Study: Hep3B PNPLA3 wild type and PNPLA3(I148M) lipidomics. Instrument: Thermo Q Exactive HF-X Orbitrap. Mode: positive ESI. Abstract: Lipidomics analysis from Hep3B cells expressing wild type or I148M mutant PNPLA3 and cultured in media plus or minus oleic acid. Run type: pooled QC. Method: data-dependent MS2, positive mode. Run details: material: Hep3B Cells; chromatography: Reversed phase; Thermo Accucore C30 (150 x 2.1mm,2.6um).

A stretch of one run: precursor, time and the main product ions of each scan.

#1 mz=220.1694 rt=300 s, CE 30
55.0179:76 202.1223:77 216.2369:73 220.1690:999

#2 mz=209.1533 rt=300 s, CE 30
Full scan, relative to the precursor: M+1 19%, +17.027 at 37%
59.0620:284 84.9600:407 99.0801:311 147.1199:295 209.1531:999

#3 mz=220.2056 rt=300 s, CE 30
54.0383:75 57.9339:80 66.9140:85 67.9054:97 136.9694:76 177.1050:96 202.1579:92 220.2055:999

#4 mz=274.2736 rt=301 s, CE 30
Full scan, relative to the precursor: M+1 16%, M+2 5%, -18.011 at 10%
66.0441:38 68.1000:28 203.9993:37 229.2240:39 274.2734:999

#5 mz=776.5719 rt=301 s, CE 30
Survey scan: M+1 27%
57.0646:427 62.0504:650 89.0599:965 302.7872:999 371.9361:485 386.7936:504 405.4074:485 521.8947:546

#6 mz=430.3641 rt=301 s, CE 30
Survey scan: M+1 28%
247.2795:609 253.1218:765 272.9261:562 302.7947:999 307.1884:603 326.8069:607 332.9573:615 377.3247:659 405.9224:686 420.8606:754

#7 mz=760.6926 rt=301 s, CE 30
123.9602:311 216.9228:333 228.2872:330 340.8768:386 366.9687:357 384.3248:999 391.7629:337 404.2473:368 523.3380:383 649.6053:356

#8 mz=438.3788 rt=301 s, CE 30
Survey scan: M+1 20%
89.0601:999 127.0788:790 133.0855:919 165.1572:825 207.0556:772 223.2717:816 226.2420:774 248.2645:747 292.2906:892 311.9987:766

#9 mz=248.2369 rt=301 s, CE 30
78.8944:166 80.9495:127 94.0451:144 99.9668:123 159.9026:117 212.1207:131 214.0001:129 214.0114:550 214.1118:134 248.2366:999

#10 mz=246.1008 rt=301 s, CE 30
55.9837:803 79.0024:857 86.0432:879 92.8839:925 137.0865:779 161.9743:999

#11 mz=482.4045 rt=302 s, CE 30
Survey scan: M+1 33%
89.0600:743 133.0856:875 137.1140:251 211.0745:789 302.7932:999 311.1573:262 434.6504:271 469.8450:275

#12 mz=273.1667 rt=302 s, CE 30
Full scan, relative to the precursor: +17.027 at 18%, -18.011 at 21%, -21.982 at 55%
81.0670:159 144.9701:189 270.1920:185 273.1664:999

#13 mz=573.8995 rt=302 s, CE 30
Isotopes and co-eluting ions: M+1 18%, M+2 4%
53.9410:430 58.9302:390 105.0747:412 174.0459:515 302.8006:999 305.3353:483

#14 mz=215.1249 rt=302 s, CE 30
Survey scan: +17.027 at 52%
78.0030:105 96.0641:100 120.1102:118 161.9785:109 215.1250:999

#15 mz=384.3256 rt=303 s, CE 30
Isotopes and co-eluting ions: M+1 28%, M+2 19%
55.9920:772 70.0162:757 74.9844:821 144.8593:924 154.1847:762 208.0054:999 280.0036:853 351.8768:873

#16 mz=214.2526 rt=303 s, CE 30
57.8971:115 110.9027:105 133.0867:108 191.0234:678 212.2631:880 214.2522:999

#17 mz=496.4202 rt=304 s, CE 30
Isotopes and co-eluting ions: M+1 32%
62.0741:133 89.0601:221 123.8736:99 133.0855:221 210.9128:999 291.2406:102 302.7803:135 302.7973:147 332.8789:112 411.9737:95

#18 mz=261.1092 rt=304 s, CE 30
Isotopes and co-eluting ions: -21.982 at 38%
52.2454:351 57.4611:388 95.3245:364 124.5259:467 145.7429:406 149.3120:357 214.6447:946 214.6575:999 227.0995:373 261.1093:960

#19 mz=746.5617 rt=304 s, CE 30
89.0599:171 120.1338:49 133.0857:106 302.7825:125 355.2974:87 380.0823:51 384.3250:999 401.3520:347 701.1675:69 733.7083:55

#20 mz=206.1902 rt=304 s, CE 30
94.8559:72 160.8709:84 206.1899:999

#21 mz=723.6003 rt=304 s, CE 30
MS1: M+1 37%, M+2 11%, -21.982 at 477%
174.2264:94 214.7811:93 262.0970:96 302.7939:371 317.2093:98 429.4191:99 559.4059:125 700.7532:141 712.0560:95 723.5985:999

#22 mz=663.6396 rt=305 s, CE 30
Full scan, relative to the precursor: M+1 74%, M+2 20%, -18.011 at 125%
95.0896:214 173.2182:201 203.2477:189 209.2673:184 256.9442:195 302.7962:684 381.3831:999 432.3441:199 440.2104:187 565.5930:210

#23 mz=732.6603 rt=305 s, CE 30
89.0600:999 152.8978:667 276.3310:662 328.1729:678 384.3245:855 397.0898:650 438.7219:732 579.8178:685 608.2615:659 642.4670:679

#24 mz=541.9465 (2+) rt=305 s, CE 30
80.3819:256 85.4563:250 89.0600:348 214.9434:999 214.9565:267 302.7879:254 466.7895:258 580.1663:251 805.4257:243 937.9515:327

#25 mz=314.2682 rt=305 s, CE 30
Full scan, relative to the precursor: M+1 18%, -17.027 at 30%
81.9737:627 129.9951:690 204.8999:675 251.1096:640 302.7910:999

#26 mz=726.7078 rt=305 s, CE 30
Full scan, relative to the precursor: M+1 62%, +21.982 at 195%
180.1815:622 200.1248:606 201.9183:631 302.7922:882 350.4125:654 361.3543:618 375.4631:615 381.3835:999 489.8999:719 590.6810:641

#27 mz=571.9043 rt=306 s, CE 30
61.0877:575 63.0757:439 74.8971:530 89.0600:999 133.0856:524 209.8195:507 229.8715:453 428.7644:491 452.9772:485 491.1924:471

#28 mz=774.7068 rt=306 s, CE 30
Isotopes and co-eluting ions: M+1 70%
62.9535:151 74.0969:999 239.0750:154 292.7075:153 302.7826:492 320.2719:162 380.7302:203 407.8243:189 517.4600:180 701.5021:266

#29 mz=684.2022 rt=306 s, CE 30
61.9879:758 203.9937:738 270.0147:732 302.7964:901 338.9647:696 359.0283:999 384.3262:719 385.3268:905 506.5573:711 543.0396:741

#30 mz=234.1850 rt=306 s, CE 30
50.9396:82 73.0289:123 101.1342:91 154.9658:83 156.1690:87 167.0547:93 173.0805:95 211.8356:89 215.2091:106 234.1844:999

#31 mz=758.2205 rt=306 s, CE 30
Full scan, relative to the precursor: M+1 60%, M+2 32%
53.0129:544 58.8918:566 75.9988:566 118.1038:575 138.0125:543 155.8598:560 299.0612:999 385.3360:613 627.2583:689

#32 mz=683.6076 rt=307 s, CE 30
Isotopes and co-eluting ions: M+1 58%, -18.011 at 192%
79.0243:139 214.9370:509 302.7989:207 319.7925:157 382.3857:212 384.3255:999 520.6879:167 556.9689:154 600.1873:168 636.7015:175

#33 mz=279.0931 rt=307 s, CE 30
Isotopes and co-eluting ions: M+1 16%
105.8921:67 106.8840:85 107.8467:68 140.9760:77 149.0232:92 215.2729:130 279.0930:999

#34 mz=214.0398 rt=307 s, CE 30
60.0503:162 191.0238:999 214.0401:382

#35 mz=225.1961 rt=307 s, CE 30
50.0066:140 54.9385:146 61.9837:153 69.0700:186 100.1123:166 175.8427:147 225.1954:999

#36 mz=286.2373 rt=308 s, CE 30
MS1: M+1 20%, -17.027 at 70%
72.7642:294 93.8016:284 96.3554:317 97.4156:293 109.9995:292 129.4831:304 144.2641:271 159.6411:305 214.6451:999 216.3211:366

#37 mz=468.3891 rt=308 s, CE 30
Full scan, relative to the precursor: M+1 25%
51.0671:344 61.9825:435 101.0663:506 130.9556:437 215.1299:416 215.1398:999 382.1118:447

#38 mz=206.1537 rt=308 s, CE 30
57.0884:65 141.0422:63 163.8329:56 188.1069:74 206.1537:999

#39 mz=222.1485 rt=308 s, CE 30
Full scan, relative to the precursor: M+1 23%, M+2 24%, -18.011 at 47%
183.9805:227 213.8867:999 222.1482:924

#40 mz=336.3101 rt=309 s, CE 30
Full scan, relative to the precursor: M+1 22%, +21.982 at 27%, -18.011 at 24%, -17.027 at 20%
89.9954:205 134.9796:212 151.0962:465 214.0080:999 302.7938:296

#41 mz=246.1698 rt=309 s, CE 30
55.9581:451 56.8894:466 56.9186:402 193.9596:453 214.9682:638 214.9794:999 219.2801:449 243.0264:465

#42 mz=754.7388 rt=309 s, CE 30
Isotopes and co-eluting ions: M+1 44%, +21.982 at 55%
62.0516:483 65.0096:529 71.9464:496 112.0249:522 226.2641:504 280.9335:518 302.7963:999 381.3820:488 620.1471:544 714.9413:500

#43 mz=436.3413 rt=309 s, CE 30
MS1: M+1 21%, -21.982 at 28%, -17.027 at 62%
60.9222:826 213.1717:921 259.3001:840 306.1417:889 326.2594:999 388.3131:832 398.0603:810

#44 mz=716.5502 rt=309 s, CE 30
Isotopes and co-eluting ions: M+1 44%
62.0778:171 89.0600:187 133.0856:309 210.8465:999 210.8595:652 302.7969:470 305.2454:214 443.3008:171 451.7441:177 508.3127:169

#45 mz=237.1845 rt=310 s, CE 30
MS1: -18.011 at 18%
71.0548:861 177.1621:902 203.1038:999 211.2445:897

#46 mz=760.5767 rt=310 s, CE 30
89.0601:814 136.9392:447 179.1456:481 219.2432:483 302.7955:565 384.3254:999 735.1815:487

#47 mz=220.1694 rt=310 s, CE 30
62.0562:116 202.1224:89 211.2632:122 220.1689:999

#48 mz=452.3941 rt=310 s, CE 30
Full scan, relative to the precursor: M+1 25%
89.0600:999 236.2270:739 249.9256:637 302.7957:769 303.9369:747 404.2990:712

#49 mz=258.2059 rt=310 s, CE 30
124.0714:288 214.8106:298 214.8210:999 233.9113:346

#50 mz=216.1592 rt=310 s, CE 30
68.9718:454 123.0385:394 141.0938:431 146.1473:428 181.1221:771 191.9019:523 193.0225:999 199.0963:968

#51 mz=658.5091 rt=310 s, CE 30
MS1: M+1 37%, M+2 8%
62.0773:104 89.0599:450 133.0857:412 210.8306:185 210.8404:999 210.8549:180 274.3023:113 302.7801:127 302.7980:303 417.8826:98

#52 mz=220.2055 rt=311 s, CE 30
103.0127:84 119.9124:81 208.2099:80 215.2737:324 220.2054:999

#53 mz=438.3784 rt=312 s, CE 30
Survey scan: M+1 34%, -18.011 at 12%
51.9762:330 60.0707:295 89.0600:362 103.8570:288 125.8972:305 133.0855:407 180.8184:318 262.9130:291 302.7826:999

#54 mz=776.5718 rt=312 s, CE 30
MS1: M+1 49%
74.0971:540 89.0601:587 213.8672:504 215.0326:921 215.0437:999 302.7885:517 378.4188:596 383.6926:502 432.0108:492 674.5556:544

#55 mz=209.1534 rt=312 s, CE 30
84.9602:652 154.0728:313 163.8090:277 167.0544:309 209.1532:999

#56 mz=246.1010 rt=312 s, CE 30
84.9599:999 94.0173:631 111.8865:504 128.0526:486 180.2212:586 190.0925:548 193.8895:740 214.2010:490

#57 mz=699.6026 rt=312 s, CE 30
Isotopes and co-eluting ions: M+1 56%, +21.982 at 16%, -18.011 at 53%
97.9490:955 127.0696:999 419.3984:901 444.3044:926 492.2465:986

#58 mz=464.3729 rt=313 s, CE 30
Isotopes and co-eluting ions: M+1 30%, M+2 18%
63.0593:652 108.1158:804 158.0206:826 189.8299:695 205.8072:765 285.0862:811 302.7848:999 328.8500:823 362.4413:699 378.6509:766

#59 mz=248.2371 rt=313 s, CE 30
73.0720:107 111.8525:115 148.9776:126 207.1383:107 248.2366:999

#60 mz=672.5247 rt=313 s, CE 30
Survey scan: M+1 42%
62.0361:153 68.0220:153 89.0600:420 133.0856:436 211.8482:170 211.8577:999 243.8742:158 302.7931:286 403.2616:159 622.4898:190

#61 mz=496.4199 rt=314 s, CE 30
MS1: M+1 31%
62.0492:471 89.0600:999 98.8618:457 133.0857:977 147.0582:390 159.8969:392 190.9398:393 302.7876:942 305.7932:455 491.9608:470

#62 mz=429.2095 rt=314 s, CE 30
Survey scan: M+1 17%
60.9871:338 126.1459:346 242.2502:398 262.8460:378 302.7805:999 302.8015:886 410.4105:362

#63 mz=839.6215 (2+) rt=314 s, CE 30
121.1603:296 127.0862:324 156.2745:269 214.6556:999 272.1427:324 289.3307:333 302.7849:356 337.0466:311 665.8508:324 716.1277:326

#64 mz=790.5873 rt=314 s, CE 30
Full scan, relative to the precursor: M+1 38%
88.0238:398 89.0600:999 104.1060:464 133.0860:460 212.8645:387 215.1296:842 215.1414:973 277.2103:411 532.8491:443 702.1547:451

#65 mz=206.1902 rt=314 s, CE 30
55.9278:80 62.0173:125 102.0285:83 129.1260:77 133.1109:91 149.1915:75 176.0502:96 183.0376:91 188.1428:88 206.1898:999

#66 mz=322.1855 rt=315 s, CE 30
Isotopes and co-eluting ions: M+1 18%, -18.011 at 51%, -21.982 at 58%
53.3039:315 55.7139:334 93.2494:321 214.6455:553 214.6575:999 228.7137:348 300.0508:337 302.7891:600 308.5598:310 313.5529:353

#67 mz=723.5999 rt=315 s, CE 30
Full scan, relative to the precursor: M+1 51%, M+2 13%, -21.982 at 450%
82.9271:72 85.8797:63 165.9323:69 188.0465:71 233.1599:73 302.7967:242 447.5345:72 662.7258:83 723.5988:999

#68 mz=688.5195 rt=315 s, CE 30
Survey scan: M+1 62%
89.0601:999 115.0398:354 133.0856:364 213.1814:366 214.1581:994 290.8466:365 302.7867:367 451.9852:344 484.8027:332 522.7777:371

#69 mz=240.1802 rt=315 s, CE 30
62.0564:562 73.0289:716 89.0601:999 133.0855:658 170.8839:321 195.1223:848 211.2625:547

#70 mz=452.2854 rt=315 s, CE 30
97.9643:595 133.0857:999 150.0312:607 247.0670:651 255.2114:617 269.1106:595 302.7819:600 305.7241:619 390.0487:625 400.8632:649

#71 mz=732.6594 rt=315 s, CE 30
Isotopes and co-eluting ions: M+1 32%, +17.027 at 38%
57.0373:316 89.0600:519 97.9740:307 111.9862:292 133.0854:372 136.1680:283 177.1114:269 214.9457:999 306.1097:264 384.3256:537

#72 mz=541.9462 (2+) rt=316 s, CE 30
78.6808:396 79.0164:421 99.6663:382 182.3642:384 214.6491:999 214.6603:784 335.1965:394 430.1368:411 442.4841:450 640.9879:471

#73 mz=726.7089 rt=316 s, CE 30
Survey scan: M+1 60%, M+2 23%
53.9569:538 76.8808:519 99.8685:592 145.8633:573 201.9910:754 302.7866:879 381.3825:999 572.4324:631 645.6288:962 725.0437:592

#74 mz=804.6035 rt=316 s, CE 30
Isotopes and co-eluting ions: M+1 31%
89.0601:999 133.0858:784 217.1236:606 242.2506:630 242.3014:744 276.8641:649 286.0649:630 495.1435:640 510.3558:596 698.0027:740

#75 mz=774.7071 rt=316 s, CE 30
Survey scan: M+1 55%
61.8934:109 63.0069:110 74.0969:999 88.9326:93 145.9149:120 205.0607:106 206.8488:103 384.3254:169 591.2108:122

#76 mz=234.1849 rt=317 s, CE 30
50.9440:86 55.8995:92 73.0288:112 115.9505:84 234.1849:999

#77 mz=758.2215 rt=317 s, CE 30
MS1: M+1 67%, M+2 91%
76.9770:665 77.0860:661 100.9756:607 154.9749:585 190.7696:640 209.8666:747 299.0623:930 302.7862:999 448.2893:709 641.1400:721

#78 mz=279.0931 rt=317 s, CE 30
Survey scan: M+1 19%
78.9803:56 113.0028:67 149.0233:133 181.9132:65 214.9438:220 216.7548:66 258.7233:71 279.0927:999

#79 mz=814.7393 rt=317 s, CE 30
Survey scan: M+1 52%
114.1278:999 166.1707:379 207.8313:376 218.7804:340 302.7850:372 802.2415:449

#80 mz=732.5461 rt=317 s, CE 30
89.0599:528 133.0858:487 234.8903:325 302.7953:439 384.3257:999 388.9578:309 506.6980:312 694.9616:330 698.0789:316 698.3271:309

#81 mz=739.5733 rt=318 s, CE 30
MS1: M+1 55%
66.9713:801 69.0320:752 69.0343:999 401.3495:910 572.9119:837

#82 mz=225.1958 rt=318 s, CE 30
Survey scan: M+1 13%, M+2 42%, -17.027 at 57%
82.0515:147 91.0478:151 100.0688:133 100.1123:259 145.9531:151 213.1717:473 213.1845:500 225.1955:999

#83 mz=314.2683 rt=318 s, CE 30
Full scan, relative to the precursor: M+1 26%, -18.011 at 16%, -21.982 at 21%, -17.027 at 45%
152.1343:217 193.0181:228 195.0454:242 214.0560:999 214.0708:267 219.2712:218 284.2910:243 302.7927:282

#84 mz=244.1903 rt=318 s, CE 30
74.0407:770 97.8882:823 125.1042:999 141.8221:987 221.8672:958

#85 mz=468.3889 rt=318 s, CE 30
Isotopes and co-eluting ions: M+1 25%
50.9108:785 55.9693:635 56.9730:715 60.0627:667 62.0028:999 132.0515:723 141.0689:790 239.0496:847 302.7997:848 427.7958:894

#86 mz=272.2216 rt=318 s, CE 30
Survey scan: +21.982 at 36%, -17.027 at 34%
56.4613:246 62.6614:240 96.8536:241 109.4826:254 154.4160:233 166.7323:262 214.6372:484 214.6540:999 240.5529:271 243.8323:258

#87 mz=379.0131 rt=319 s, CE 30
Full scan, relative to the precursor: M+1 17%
59.9081:593 62.0913:508 107.9161:501 110.9973:491 176.0656:512 230.0018:541 237.7729:529 281.0572:529 302.7967:999

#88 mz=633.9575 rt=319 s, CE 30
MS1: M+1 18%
198.1643:704 200.1515:720 247.7848:727 302.7965:999 304.8708:691 348.9812:651 392.7124:615 560.2000:680 631.4675:709

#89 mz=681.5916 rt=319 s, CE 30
100.1124:297 214.0064:131 364.3572:211 381.3833:999 645.6265:300

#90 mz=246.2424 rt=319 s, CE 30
58.9048:150 75.0486:142 109.9805:145 157.0360:174 246.2423:999

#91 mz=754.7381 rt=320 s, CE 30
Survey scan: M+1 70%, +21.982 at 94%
98.0247:757 175.0352:875 206.7807:851 247.8239:934 302.7867:936 381.3808:999 408.3938:918

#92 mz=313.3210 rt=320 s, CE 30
88.0771:287 130.1432:287 131.8638:308 142.1591:326 151.8131:335 172.1697:527 212.9046:999 212.9171:910 251.8776:289 313.3195:382

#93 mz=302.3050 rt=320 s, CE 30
56.9556:231 70.0119:366 88.1104:235 105.9995:232 144.1127:255 214.1756:999 214.1882:339 297.0083:248 302.3042:854

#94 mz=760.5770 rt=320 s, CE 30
61.0349:211 86.9529:189 89.0599:276 92.9694:200 302.7873:920 331.7377:214 372.0671:190 382.4519:186 384.3242:999 633.3038:219

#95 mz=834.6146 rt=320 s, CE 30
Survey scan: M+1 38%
62.0220:744 233.8080:573 270.0127:564 302.7889:999 313.3141:491 346.3128:580

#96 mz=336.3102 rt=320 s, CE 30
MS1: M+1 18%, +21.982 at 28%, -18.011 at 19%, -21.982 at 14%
54.0068:269 151.0966:351 153.9801:293 214.9776:999 246.0543:346 302.7852:315 305.8188:326

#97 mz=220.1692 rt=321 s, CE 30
51.0650:86 91.1199:84 98.0443:88 170.9438:91 211.2625:134 220.1695:999

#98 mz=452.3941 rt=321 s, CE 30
62.0900:337 64.0221:311 89.0600:383 90.0497:358 110.8748:390 167.2001:340 199.1020:347 203.2025:325 302.7855:999 307.7519:399

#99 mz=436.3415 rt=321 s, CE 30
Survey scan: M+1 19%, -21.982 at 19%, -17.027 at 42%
92.0196:446 105.9953:455 151.8349:511 214.8773:939 214.8893:999 243.8487:415 356.9149:484 384.8911:524 401.6920:571

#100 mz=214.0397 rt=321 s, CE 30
101.0909:117 124.1309:104 164.9036:128 168.8365:142 191.0237:999 214.0393:262

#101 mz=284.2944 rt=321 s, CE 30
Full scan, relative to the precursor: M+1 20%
70.9405:52 75.9512:47 118.0101:46 178.8447:52 268.8098:47 284.2941:999

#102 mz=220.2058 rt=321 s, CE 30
90.0282:81 121.9028:81 131.1728:88 133.0003:100 220.2059:999

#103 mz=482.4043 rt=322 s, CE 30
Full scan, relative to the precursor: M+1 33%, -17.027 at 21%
89.0601:805 133.0860:999 215.2564:378 260.1433:349 266.7159:355 278.9868:389 302.7809:698 302.8011:966 345.7026:412 468.9011:385

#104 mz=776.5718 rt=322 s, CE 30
74.0969:579 88.0648:425 89.0600:619 187.8901:388 302.7881:999 332.8878:478 457.0287:528 490.3046:394 553.3665:441 763.3975:411

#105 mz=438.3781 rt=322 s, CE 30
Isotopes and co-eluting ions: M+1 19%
61.9899:549 71.0763:535 89.0601:999 213.8737:599 284.2338:511

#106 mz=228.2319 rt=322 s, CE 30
69.0401:110 84.9602:136 149.0598:179 163.9648:299 205.0399:269 228.2319:999

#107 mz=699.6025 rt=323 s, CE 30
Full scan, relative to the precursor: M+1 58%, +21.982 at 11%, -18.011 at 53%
256.1721:597 261.9958:498 268.9775:560 302.7966:999 334.8385:739 384.3252:913 471.0668:608 609.3484:585

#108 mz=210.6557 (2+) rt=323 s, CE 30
87.2212:250 89.4975:247 97.1298:236 107.0703:238 128.0193:563 147.0493:234 149.0595:708 214.7639:999 229.9232:237 245.5969:265

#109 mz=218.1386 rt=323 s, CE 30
79.9085:309 97.8534:308 109.9211:357 151.0751:999 183.7897:350 188.9582:304

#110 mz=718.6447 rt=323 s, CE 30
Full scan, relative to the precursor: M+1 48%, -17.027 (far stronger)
85.8654:682 96.0060:595 233.9228:717 302.7879:763 384.3253:999 400.2453:675 475.8405:688 525.3382:701 609.0276:760

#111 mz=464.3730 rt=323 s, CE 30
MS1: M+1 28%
61.9862:561 68.0166:683 95.9566:481 183.8101:529 214.8143:999 214.8257:781 224.8597:526 302.7949:730 417.4850:636

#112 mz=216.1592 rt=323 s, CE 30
107.0634:294 181.1217:769 193.0219:999 199.0962:363

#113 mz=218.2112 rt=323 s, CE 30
151.0750:377 183.1004:204 218.2111:999

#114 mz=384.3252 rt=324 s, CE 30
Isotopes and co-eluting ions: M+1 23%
61.9810:352 90.0099:382 92.9715:415 105.0701:783 113.0474:338 175.0904:364 215.2738:999 263.8245:374 339.7954:360 384.3246:509

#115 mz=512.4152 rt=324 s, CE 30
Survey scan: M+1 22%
62.0690:133 89.0600:253 133.0855:239 210.9857:161 210.9969:999 219.0804:106 302.7906:230 308.1469:100 341.9533:99 428.2414:102

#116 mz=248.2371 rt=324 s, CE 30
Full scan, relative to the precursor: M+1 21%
60.0368:122 73.0804:122 79.8775:105 98.8690:116 215.0394:332 220.9104:125 248.2367:999

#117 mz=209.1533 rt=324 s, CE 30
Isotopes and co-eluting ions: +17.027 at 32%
84.9601:282 106.0843:352 110.8630:273 163.1413:250 209.1533:999

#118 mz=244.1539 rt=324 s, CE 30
131.0195:674 179.8690:634 185.1016:720 191.1059:999
